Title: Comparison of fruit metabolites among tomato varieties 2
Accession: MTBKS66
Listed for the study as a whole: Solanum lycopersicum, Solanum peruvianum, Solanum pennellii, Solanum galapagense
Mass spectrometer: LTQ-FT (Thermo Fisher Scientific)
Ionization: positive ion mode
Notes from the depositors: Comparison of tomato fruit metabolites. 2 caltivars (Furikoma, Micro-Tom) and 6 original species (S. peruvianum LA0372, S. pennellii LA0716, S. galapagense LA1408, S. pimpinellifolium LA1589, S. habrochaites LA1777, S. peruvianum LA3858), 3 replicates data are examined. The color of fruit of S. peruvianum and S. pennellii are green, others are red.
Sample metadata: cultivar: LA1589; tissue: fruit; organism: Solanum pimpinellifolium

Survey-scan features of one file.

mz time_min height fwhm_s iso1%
267.951 0.14 5.3e4 11 -
1124.644 0.14 6.3e3 14 -
236.184 0.24 3.5e4 13 -
311.001 0.30 5.3e4 11 8
235.182 0.32 2.4e4 14 -
1123.642 0.43 1.2e4 20 -
394.317 0.43 8.7e3 9 -
570.316 0.43 7.4e3 11 -
553.253 0.48 1.3e4 13 -
821.913 0.48 1.0e4 19 -
1102.668 0.48 8.9e3 14 -
641.273 0.48 7.8e3 29 -
540.614 0.50 7.3e4 6 78
553.598 0.50 5.0e4 16 -
570.328 0.50 4.4e4 13 -
819.420 0.50 3.6e4 9 -
811.904 0.50 3.3e4 6 -
810.449 0.50 3.0e4 8 -
269.948 0.50 2.8e4 22 -
553.932 0.50 1.8e4 25 -
1115.055 0.50 1.6e4 17 125
625.280 0.50 1.6e4 22 -
610.304 0.50 1.5e4 11 -
810.345 0.50 1.2e4 32 -
553.924 0.50 9.0e3 19 -
265.951 0.50 7.9e3 54 -
609.319 0.50 6.8e3 9 -
810.470 0.53 5.1e3 11 -
1495.777 0.58 9.3e3 21 -
1362.266 0.58 8.3e3 21 -
609.241 0.61 1.2e4 13 -
1125.694 0.61 9.0e3 49 -
235.183 0.64 2.0e4 11 -
310.006 0.69 4.9e3 14 -
269.948 0.74 1.6e4 13 -
821.917 0.74 6.2e3 16 -
267.951 0.77 5.5e4 37 -
266.958 0.77 5.6e3 16 -
1219.574 0.82 8.1e3 14 -
810.970 0.82 4.4e3 10 -
